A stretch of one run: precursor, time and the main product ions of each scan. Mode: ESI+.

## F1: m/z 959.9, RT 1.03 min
strong (>30%): 960.0
medium (5-30%): 960.1 804.9
weak (<5%): 958.0 580.6 688.9 870.7 319.1 524.1 739.3

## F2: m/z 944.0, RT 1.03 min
strong (>30%): 944.0
medium (5-30%): 941.0 812.7 833.1 722.8 386.5 872.0 830.0 265.9 370.5

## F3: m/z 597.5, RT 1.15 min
strong (>30%): 528.5 558.5 519.5
medium (5-30%): 559.0 540.0 451.5 424.5 529.0 442.5 559.5

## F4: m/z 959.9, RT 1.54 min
strong (>30%): 960.0
medium (5-30%): 958.0 455.8 941.0 221.1 482.4 382.9 288.9 537.7 767.8

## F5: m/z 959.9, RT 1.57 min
strong (>30%): 960.0
medium (5-30%): 958.0 627.6 950.0 857.7 683.9 941.5 879.4 498.8 440.5

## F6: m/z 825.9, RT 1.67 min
strong (>30%): 826.0
medium (5-30%): 624.3 283.0 692.8 716.9 407.9 443.3 693.9 695.9 746.4

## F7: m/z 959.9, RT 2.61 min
strong (>30%): 960.0
medium (5-30%): 958.0 348.5 941.0 804.4 326.9 398.0 293.2 941.0 403.4

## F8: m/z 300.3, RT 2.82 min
strong (>30%): 300.3
medium (5-30%): 257.2 263.7 140.1 239.2 141.1 175.9 125.1
weak (<5%): 241.0 198.1

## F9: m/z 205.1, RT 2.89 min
strong (>30%): 205.1 178.1 163.0
medium (5-30%): 181.0 83.0 196.1 83.5 175.1 179.1 129.1

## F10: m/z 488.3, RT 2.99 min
strong (>30%): 488.3
medium (5-30%): 413.3 406.0 244.3 471.3 488.5 466.5 152.9 260.2 315.5

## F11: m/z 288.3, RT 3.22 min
strong (>30%): 288.3
medium (5-30%): 286.3 286.3 273.2 231.1 265.1 253.1 92.5 195.7 271.2

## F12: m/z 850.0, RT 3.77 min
strong (>30%): 437.2
medium (5-30%): 438.2 808.0 850.0 676.0 439.2 656.0 651.1 502.1 349.0

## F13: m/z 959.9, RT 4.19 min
strong (>30%): 960.0
medium (5-30%): 898.9 746.8 822.8 153.0 958.0 377.5 437.9 89.6 295.2

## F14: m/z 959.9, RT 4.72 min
strong (>30%): 960.0
medium (5-30%): 958.0 959.8 552.8 312.5 455.3 649.3 656.9 432.5 620.8

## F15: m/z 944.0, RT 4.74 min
strong (>30%): 944.0
medium (5-30%): 883.8 415.0 889.3 902.0 495.3 405.2 516.9 672.1 796.2

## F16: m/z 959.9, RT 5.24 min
strong (>30%): 960.0
weak (<5%): 835.8 275.2 856.2 838.7 876.1 832.9 838.8 874.8 881.7

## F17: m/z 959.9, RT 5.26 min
strong (>30%): 960.0
medium (5-30%): 841.3 289.9 938.5 134.0 893.0 651.2
weak (<5%): 614.3 884.7 944.7

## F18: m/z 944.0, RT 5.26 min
strong (>30%): 944.0
medium (5-30%): 637.4 671.9 901.0 756.3 897.8 682.0 305.2 830.4 810.4

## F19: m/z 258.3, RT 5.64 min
strong (>30%): 258.3
medium (5-30%): 256.3 240.3 256.3 157.1 204.5 183.1 258.3 249.6
weak (<5%): 115.0

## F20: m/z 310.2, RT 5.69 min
strong (>30%): 310.2
medium (5-30%): 172.0 265.7 262.0
weak (<5%): 307.2 144.1 243.0 187.2 195.1 173.1

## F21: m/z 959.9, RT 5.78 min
strong (>30%): 960.0
medium (5-30%): 958.0 850.1
weak (<5%): 941.0 226.9 830.8 887.4 692.6 386.9 449.2

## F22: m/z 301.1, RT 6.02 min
strong (>30%): 301.1
medium (5-30%): 258.3 262.1 214.9 285.2 245.1 299.2 279.0 141.1 257.1

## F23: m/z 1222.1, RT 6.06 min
strong (>30%): 301.1
medium (5-30%): 302.1 982.6 718.6 944.0 176.0 366.2 555.8 245.1 1039.7

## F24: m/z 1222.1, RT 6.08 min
strong (>30%): 301.1 302.1
medium (5-30%): 303.1 944.0 151.8 544.9 871.7 1169.1 1107.3 259.2

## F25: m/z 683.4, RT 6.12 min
strong (>30%): 683.4
weak (<5%): 362.9 583.9 617.7 643.9 301.1 681.2 475.8 408.5 419.2

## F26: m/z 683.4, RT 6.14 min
strong (>30%): 683.4
medium (5-30%): 407.3
weak (<5%): 683.5 159.0 249.1 376.1 108.0 316.2 395.2 207.1

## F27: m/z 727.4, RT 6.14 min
strong (>30%): 727.5
medium (5-30%): 350.2 441.3 384.2 673.8
weak (<5%): 301.1 607.3 446.2 727.6 584.8

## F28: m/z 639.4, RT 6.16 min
strong (>30%): 639.4
weak (<5%): 532.9 553.3 639.6 502.8 395.1 639.7 302.2 620.1 359.2

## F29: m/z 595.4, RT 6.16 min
strong (>30%): 595.4
medium (5-30%): 331.2 319.1 158.1 536.5 169.1 305.2 274.2 308.1 317.1

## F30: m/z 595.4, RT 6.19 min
strong (>30%): 595.4
medium (5-30%): 304.1 303.1 230.1 515.2
weak (<5%): 262.1 566.4 509.3 424.9 538.5

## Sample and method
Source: Cyanobacteria
Mass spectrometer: maXis
Study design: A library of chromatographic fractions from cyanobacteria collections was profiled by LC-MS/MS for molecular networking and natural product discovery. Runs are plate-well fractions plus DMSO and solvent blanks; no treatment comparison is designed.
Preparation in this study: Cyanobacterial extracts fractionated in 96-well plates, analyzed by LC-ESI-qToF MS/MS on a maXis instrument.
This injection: method: LC-ESI-qToF MS/MS, maXis
Data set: Cyanobacteria
